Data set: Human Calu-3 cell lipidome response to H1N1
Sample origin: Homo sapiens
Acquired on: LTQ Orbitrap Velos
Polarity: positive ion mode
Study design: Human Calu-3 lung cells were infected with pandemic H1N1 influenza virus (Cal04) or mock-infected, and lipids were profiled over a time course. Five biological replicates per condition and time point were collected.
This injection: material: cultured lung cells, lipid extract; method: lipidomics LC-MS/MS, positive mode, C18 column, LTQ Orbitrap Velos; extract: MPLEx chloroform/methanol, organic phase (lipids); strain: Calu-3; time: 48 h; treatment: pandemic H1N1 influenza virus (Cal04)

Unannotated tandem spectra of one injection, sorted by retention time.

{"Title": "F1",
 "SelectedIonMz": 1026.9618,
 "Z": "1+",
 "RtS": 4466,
 "peaks": [[390.1637,4],[398.1281,3],[425.2520,6],[450.1581,6],[504.4819,4],[577.5539,5],[615.7037,6],[645.9332,7],[647.8049,3],[651.3521,3],[657.8198,4],[673.7988,12],[679.0128,4],[679.8239,4],[700.9497,6],[705.6056,5],[723.2894,3],[727.9120,7],[740.0031,3],[740.9103,10],[744.0372,3],[753.8795,5],[843.3414,3],[864.3197,3],[877.8834,4],[914.0933,5],[967.1958,10],[968.0392,3],[982.2942,4],[983.3075,5],[995.2965,7],[996.4464,6],[1008.3513,21],[1009.8649,100],[1010.5826,3],[1018.1499,9]]}

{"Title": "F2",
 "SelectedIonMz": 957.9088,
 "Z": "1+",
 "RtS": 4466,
 "peaks": [[95.0842,51],[97.0638,6],[97.0998,100],[107.0842,10],[109.0996,43],[111.1152,63],[121.0994,22],[123.1149,27],[125.0941,10],[125.1303,17],[135.1147,29],[137.1307,12],[139.1100,8],[149.1300,21],[151.1460,8],[153.1249,11],[163.1458,17],[167.1408,6],[177.1614,10],[179.1760,5],[181.1549,6],[184.0719,5],[191.1776,6],[195.1721,7],[205.1909,5],[247.2386,11],[257.2432,58],[265.2485,16],[275.2687,7],[285.2748,27],[293.2784,5],[605.5439,9],[647.6276,6],[675.6474,5],[701.6668,10],[957.9025,21]]}

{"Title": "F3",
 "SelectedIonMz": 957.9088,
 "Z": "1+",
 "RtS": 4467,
 "peaks": [[390.4771,2],[391.4472,2],[433.5107,6],[562.4939,3],[563.6528,19],[577.6774,3],[589.7871,7],[591.6860,13],[603.1970,3],[603.8132,4],[605.6473,13],[619.6920,10],[631.7424,2],[633.3405,3],[645.8120,6],[647.7885,31],[658.6119,2],[659.7168,3],[673.7894,37],[675.7256,80],[683.6373,2],[687.7284,9],[689.7439,7],[690.6143,2],[701.7471,100],[703.7760,3],[715.8585,6],[897.7860,3],[899.8594,2],[939.6656,13],[940.6522,5]]}

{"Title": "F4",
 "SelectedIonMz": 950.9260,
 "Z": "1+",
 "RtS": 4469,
 "peaks": [[404.2776,5],[492.2744,5],[531.5089,9],[539.6394,6],[549.6185,6],[551.6302,7],[564.6898,19],[578.5072,6],[606.7244,7],[619.7239,6],[621.5880,9],[649.7904,15],[650.7839,21],[651.6653,22],[663.7761,19],[664.6795,5],[675.6605,15],[676.7751,38],[677.7678,100],[691.6147,11],[705.8258,10],[708.9731,6],[792.7788,7],[838.8494,12],[848.9298,7],[890.5638,9],[894.0537,6],[907.9877,6],[909.2277,8],[914.4585,12],[915.8688,7],[917.1719,6],[918.7419,8],[932.1237,9],[933.1617,40],[934.0642,83]]}

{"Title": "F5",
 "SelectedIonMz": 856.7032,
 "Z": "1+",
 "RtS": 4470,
 "peaks": [[184.0163,100],[588.6184,2],[815.0045,2],[837.8939,4],[839.1476,6]]}

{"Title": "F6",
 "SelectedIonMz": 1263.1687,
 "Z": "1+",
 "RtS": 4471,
 "peaks": [[415.2527,4],[545.8898,4],[618.9211,4],[679.8582,12],[713.7638,4],[852.1719,4],[854.8787,5],[857.7850,5],[871.7783,9],[879.9556,8],[940.7866,6],[997.9059,8],[1007.2277,4],[1021.1500,10],[1025.9528,10],[1028.3405,5],[1055.9974,6],[1077.5402,7],[1096.1650,11],[1112.7253,9],[1122.0944,6],[1130.4106,9],[1201.2662,9],[1202.3915,13],[1209.2094,6],[1215.3214,5],[1217.6089,6],[1218.3295,6],[1227.0746,4],[1228.1493,9],[1231.3800,12],[1244.3430,22],[1245.3281,100],[1246.3009,45],[1247.5505,7],[1261.2407,4]]}

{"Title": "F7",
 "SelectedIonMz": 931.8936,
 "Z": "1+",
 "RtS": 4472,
 "peaks": [[373.6870,2],[535.6512,4],[537.6884,3],[549.7017,2],[563.5957,48],[565.6294,9],[577.5823,5],[578.6779,2],[579.7191,2],[591.7805,4],[593.7608,4],[603.4011,6],[604.6069,9],[605.6434,4],[606.6459,3],[619.7107,4],[629.7092,3],[631.7456,7],[632.7598,10],[647.7809,16],[649.7138,16],[663.7672,11],[675.8088,100],[676.4223,2],[689.7172,3],[710.7341,3],[769.5173,2],[841.7733,2],[872.5131,3],[887.7823,3],[896.9386,6],[913.8820,8],[914.7092,11],[922.5560,5]]}

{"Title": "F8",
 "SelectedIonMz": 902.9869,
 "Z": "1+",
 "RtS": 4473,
 "peaks": [[95.0844,14],[97.0999,8],[109.0998,9],[111.1156,4],[121.0994,7],[123.1151,6],[135.1148,9],[137.1310,3],[149.1305,4],[163.1456,3],[184.0703,41],[185.0726,3],[201.1599,2],[247.2382,7],[265.2483,19],[266.9834,3],[339.2832,5],[401.8063,2],[577.5062,5],[578.4086,2],[597.2357,2],[601.5113,9],[603.5245,100],[605.5366,10],[607.3546,2],[629.5413,8],[631.5581,3],[667.1135,2]]}

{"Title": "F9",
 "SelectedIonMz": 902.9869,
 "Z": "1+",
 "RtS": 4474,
 "peaks": [[294.1619,4],[392.3808,5],[484.3557,5],[533.6002,2],[534.7635,3],[548.6837,4],[592.4490,3],[601.7411,19],[603.6167,100],[615.6458,2],[617.7577,5],[619.5103,6],[620.7446,2],[621.4381,3],[623.4028,6],[628.7731,2],[650.5947,4],[719.8330,5],[726.5214,6],[761.7089,5],[775.8694,3],[825.0732,3],[842.5775,14],[843.6683,31],[844.5291,3],[849.8801,2],[866.9397,4],[873.1013,3],[875.7811,3],[877.2203,4],[884.8232,13],[885.8049,32],[886.5437,5],[894.0651,7]]}

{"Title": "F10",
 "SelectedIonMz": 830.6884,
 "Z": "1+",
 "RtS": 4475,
 "peaks": [[184.0115,100],[812.7312,3],[813.6116,2]]}

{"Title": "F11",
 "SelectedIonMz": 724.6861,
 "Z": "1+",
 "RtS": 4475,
 "peaks": [[91.0528,25],[95.0843,24],[100.1112,13],[109.0999,17],[112.0375,13],[119.0839,26],[121.0996,23],[122.9007,10],[135.1145,15],[147.1140,15],[188.8712,13],[203.1767,24],[209.8020,11],[209.9848,14],[233.2072,12],[257.1114,11],[266.2807,33],[313.0074,12],[348.0239,11],[361.2679,100],[364.2561,52],[392.1508,12],[431.0642,13],[436.6701,12],[442.7359,12],[648.3648,11],[690.3385,11]]}

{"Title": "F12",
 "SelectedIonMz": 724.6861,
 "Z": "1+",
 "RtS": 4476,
 "peaks": [[203.1888,7],[213.0925,6],[325.3824,7],[361.2820,7],[364.3278,100],[369.3792,14],[392.2866,13],[415.2651,10],[420.2553,12],[435.5011,7],[451.4903,8],[546.5154,11],[556.4100,9],[601.2700,23],[622.5873,13],[629.2472,8],[642.3672,7],[647.5259,14],[655.4315,10],[664.5093,15],[666.5212,64],[681.0382,8],[681.7773,45],[688.3522,6],[689.4226,10],[694.8527,28],[695.8669,6],[697.0615,19],[697.7478,7],[700.8652,8],[705.9128,41],[706.7955,59],[707.6576,75],[708.9852,36],[714.9957,17],[715.6854,8]]}

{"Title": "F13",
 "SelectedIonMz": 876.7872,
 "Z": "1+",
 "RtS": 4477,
 "peaks": [[95.0842,18],[97.0997,7],[107.0840,3],[109.0995,11],[111.1156,3],[121.0994,8],[123.1151,7],[135.1145,7],[137.1304,4],[146.9799,3],[149.1296,4],[151.1462,3],[184.0701,24],[239.2332,6],[247.2384,5],[265.2484,18],[313.2677,3],[339.2835,3],[575.4973,7],[577.5091,100],[579.5172,4],[603.5244,45],[605.5401,4],[876.7756,4]]}

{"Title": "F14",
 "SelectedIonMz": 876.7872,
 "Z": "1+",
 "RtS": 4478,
 "peaks": [[549.4987,3],[551.5680,3],[575.6180,6],[577.5322,100],[578.3181,5],[579.4810,5],[603.5494,38],[604.4428,3],[605.6440,8],[817.7059,7],[841.9114,2],[858.8909,5],[859.8046,19]]}

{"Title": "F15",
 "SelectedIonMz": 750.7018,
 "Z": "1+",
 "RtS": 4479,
 "peaks": [[91.0530,6],[93.0688,3],[95.0841,7],[97.0997,3],[105.0688,3],[107.0838,4],[109.0995,6],[119.0839,5],[121.1002,3],[124.9978,4],[133.0988,3],[135.1157,2],[145.0994,2],[147.1143,3],[180.1885,2],[184.0702,100],[185.0740,25],[186.0746,12],[203.1766,2],[266.2790,3],[316.8998,8],[362.3558,2],[387.2826,5],[398.9910,4],[399.9904,3],[400.9901,11],[539.5195,2]]}

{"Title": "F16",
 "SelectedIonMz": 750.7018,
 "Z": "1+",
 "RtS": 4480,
 "peaks": [[184.0546,58],[229.1732,19],[308.1921,18],[319.0205,17],[361.3296,63],[364.3001,55],[387.2699,19],[389.3830,18],[390.2811,48],[400.3758,18],[450.1441,17],[453.1058,22],[476.2986,19],[502.3194,21],[583.5256,21],[626.4478,19],[642.4813,18],[663.8195,28],[672.4635,15],[684.5468,25],[688.9001,15],[689.6597,34],[690.5204,50],[692.2201,70],[693.0120,24],[704.4806,16],[707.5913,34],[715.3103,16],[718.5701,42],[722.4867,20],[723.0959,23],[727.9393,15],[732.3391,100],[733.3058,65],[734.3240,25],[740.9843,35]]}

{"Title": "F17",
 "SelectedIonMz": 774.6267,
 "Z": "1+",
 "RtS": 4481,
 "peaks": [[184.0091,100],[185.0078,4],[510.4157,5],[716.5574,2],[731.6575,3],[732.8911,2],[738.9017,5],[739.9756,8],[746.9454,4],[749.7845,3],[756.7103,5],[757.5443,3]]}

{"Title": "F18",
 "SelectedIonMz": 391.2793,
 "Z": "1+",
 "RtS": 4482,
 "peaks": [[71.0921,6],[113.0670,25],[148.9440,76],[166.9324,17],[260.2306,4],[261.0619,20],[279.0772,100],[373.2728,8],[374.2299,2]]}

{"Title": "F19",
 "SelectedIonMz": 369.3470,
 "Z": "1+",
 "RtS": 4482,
 "peaks": [[95.0843,6],[97.0999,2],[107.0840,2],[109.0997,7],[111.1152,2],[121.0994,3],[123.1152,4],[133.0992,3],[135.1149,12],[137.1306,2],[147.1146,15],[149.1302,6],[151.1458,2],[161.1301,15],[163.1457,3],[175.1455,8],[177.1611,2],[189.1608,5],[193.1922,2],[201.1604,2],[203.1762,5],[205.1916,2],[215.1761,6],[217.1919,2],[219.2073,3],[229.1913,4],[233.2228,5],[243.2071,7],[245.2226,2],[247.2380,3],[257.2227,5],[259.2383,6],[273.2538,4],[287.2692,4],[327.0732,4],[369.3462,100]]}

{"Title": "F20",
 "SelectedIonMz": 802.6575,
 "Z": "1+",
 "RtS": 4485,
 "peaks": [[184.0749,100],[545.6041,2],[661.6212,2],[744.8590,3],[771.1263,3],[780.8715,3],[784.5389,8],[785.5934,4]]}

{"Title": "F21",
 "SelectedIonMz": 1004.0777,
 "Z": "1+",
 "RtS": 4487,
 "peaks": [[426.0397,4],[438.3867,2],[576.1387,4],[607.8015,2],[620.7715,5],[635.7196,3],[647.9034,3],[703.8273,3],[704.7386,3],[730.7589,4],[743.8759,3],[817.8795,3],[837.8923,2],[855.6277,2],[875.3092,2],[892.1345,3],[904.3754,2],[930.2646,2],[943.6617,7],[945.1868,4],[951.2568,9],[960.7062,4],[966.3407,5],[968.1685,2],[969.0972,42],[971.8439,3],[982.4529,3],[985.3741,5],[986.4109,46],[987.2007,100]]}

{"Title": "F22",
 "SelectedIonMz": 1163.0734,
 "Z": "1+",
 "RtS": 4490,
 "peaks": [[268.1247,8],[276.1011,18],[390.1701,13],[448.0605,7],[518.4708,6],[564.5065,16],[592.7003,15],[689.9508,2],[713.9244,12],[755.5583,12],[855.7937,18],[861.9106,53],[866.3151,18],[889.9529,20],[915.4478,20],[917.9857,20],[1063.3312,20],[1065.4077,19],[1092.1189,13],[1102.1981,15],[1103.4907,13],[1105.5671,31],[1107.3281,9],[1108.2778,29],[1112.4917,37],[1119.3517,7],[1120.1210,38],[1131.1487,21],[1144.1196,15],[1145.4164,100],[1146.3269,18],[1147.2794,28],[1154.4603,37],[1160.7980,33]]}

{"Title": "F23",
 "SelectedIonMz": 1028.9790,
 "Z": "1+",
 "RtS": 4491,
 "peaks": [[389.3247,5],[426.1178,6],[452.1560,6],[496.3333,4],[603.6180,4],[617.6472,6],[645.7375,14],[647.7597,11],[673.7727,11],[675.8990,5],[678.9180,6],[679.7798,7],[690.7711,4],[701.8698,14],[717.6561,5],[729.8994,30],[741.7328,4],[754.5345,4],[755.8159,4],[769.6917,6],[770.9331,4],[805.4958,4],[809.3434,7],[842.4677,4],[943.7208,7],[958.1337,4],[969.1246,7],[969.9485,5],[971.9055,6],[982.0112,8],[990.4437,4],[993.0638,7],[993.8228,8],[1010.7372,36],[1012.0615,100],[1012.9849,7]]}

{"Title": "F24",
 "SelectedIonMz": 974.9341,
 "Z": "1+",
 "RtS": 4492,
 "peaks": [[377.4543,20],[392.3103,12],[420.8954,19],[470.3940,22],[519.5051,14],[570.3881,16],[574.6894,18],[577.6942,18],[591.7541,23],[646.6492,15],[648.3882,20],[659.4222,15],[673.4580,35],[676.1217,14],[687.6310,14],[690.3801,18],[693.9347,20],[694.7169,13],[707.8521,23],[717.7141,31],[786.0260,23],[789.3610,22],[818.7587,18],[825.7335,16],[862.6847,24],[880.6882,22],[889.0952,16],[890.0271,21],[914.7618,14],[916.3774,21],[938.2811,23],[939.0604,21],[940.2367,14],[945.0372,30],[956.8270,45],[957.8251,100]]}

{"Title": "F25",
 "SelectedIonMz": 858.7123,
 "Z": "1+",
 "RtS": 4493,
 "peaks": [[183.9912,100],[185.0013,23],[185.9900,7],[298.2005,3],[309.2211,4],[432.1828,2],[460.5379,3],[503.2640,3],[521.5638,2],[592.5141,3],[617.4552,3],[622.3348,2],[646.7734,3],[696.7072,2],[717.6473,4],[742.8330,3],[770.4028,2],[771.8042,4],[784.7935,2],[795.1111,3],[795.8439,2],[798.7004,2],[819.9521,3],[822.9766,7],[832.8562,3],[840.1975,12],[841.2990,30],[842.1265,3],[849.2910,6]]}

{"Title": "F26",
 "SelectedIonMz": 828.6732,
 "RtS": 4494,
 "peaks": [[183.9982,100],[326.2676,3],[478.3958,2],[516.5212,3],[535.4968,2],[576.8568,2],[645.7574,3],[687.8151,3],[717.0952,2],[728.9415,3],[764.5565,2],[768.8359,8],[769.7576,8],[793.8777,5],[794.8291,2],[795.9237,7],[801.4492,3],[810.2976,3],[811.1167,17],[811.9044,6]]}

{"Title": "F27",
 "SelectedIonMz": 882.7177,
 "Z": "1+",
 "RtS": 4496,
 "peaks": [[184.0008,100],[312.2064,2],[411.2051,4],[489.7027,4],[508.7724,3],[576.6455,2],[579.6422,6],[582.6769,5],[597.7012,6],[599.7288,8],[600.6421,18],[601.6124,13],[602.7101,6],[606.5554,3],[625.5856,7],[626.6325,9],[627.7622,6],[690.9823,3],[697.1860,8],[700.8013,3],[710.7090,3],[769.8826,4],[770.5656,3],[785.8978,3],[794.9408,7],[812.2422,5],[822.1339,9],[823.7611,4],[824.9139,12],[846.3741,4],[854.9054,5],[862.7289,3],[863.9983,12],[864.8510,14],[866.3784,11],[878.5898,4]]}

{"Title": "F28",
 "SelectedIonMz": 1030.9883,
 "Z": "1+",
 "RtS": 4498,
 "peaks": [[357.3798,6],[390.2431,9],[428.0043,8],[452.0776,7],[567.1292,6],[637.8628,8],[639.4997,13],[647.6895,9],[673.6266,10],[675.8204,26],[678.1060,9],[696.7590,8],[703.8694,20],[717.9613,6],[730.0125,12],[730.8369,7],[731.7343,19],[756.7695,14],[757.9543,11],[785.9258,10],[788.0659,10],[793.3197,9],[809.2238,8],[907.2921,8],[918.6421,27],[940.0607,7],[968.0100,11],[971.3369,25],[973.0316,14],[984.2241,7],[986.9100,6],[994.1689,11],[998.2942,6],[1000.2440,7],[1012.7964,36],[1013.9889,100]]}

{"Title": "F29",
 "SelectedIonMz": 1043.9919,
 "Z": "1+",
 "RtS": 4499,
 "peaks": [[389.2189,12],[390.0329,21],[424.1135,15],[425.0235,9],[426.0685,14],[537.2385,15],[539.2168,13],[619.7896,14],[653.7032,18],[691.4781,19],[715.5865,23],[716.5568,9],[779.5177,26],[790.5554,24],[813.4241,15],[832.7402,16],[882.0360,20],[885.7307,22],[893.0663,15],[910.5787,28],[911.9069,30],[924.0632,12],[931.9347,34],[955.9656,19],[959.1251,24],[970.6360,11],[983.8302,54],[995.0803,12],[997.3624,20],[999.7377,12],[1000.7468,26],[1009.3334,19],[1021.7535,18],[1025.8660,100],[1026.6443,38],[1034.3983,21]]}

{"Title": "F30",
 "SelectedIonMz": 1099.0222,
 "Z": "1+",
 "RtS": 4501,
 "peaks": [[284.8813,6],[304.8851,2],[328.9778,11],[330.1585,3],[389.0367,8],[390.0721,27],[425.0664,19],[426.0977,54],[452.0283,5],[454.0778,18],[483.2447,8],[603.5364,4],[606.4310,5],[685.7469,7],[687.7017,100],[689.7029,28],[715.7239,41],[716.9319,11],[717.9464,10],[761.5861,9],[769.7159,13],[799.8666,85],[816.8462,6],[869.2965,6],[933.2905,13],[983.2764,23],[1027.2377,22],[1039.4967,7],[1042.6130,9],[1047.5258,7],[1059.1805,3],[1081.1469,31],[1082.0359,59],[1082.9836,11]]}
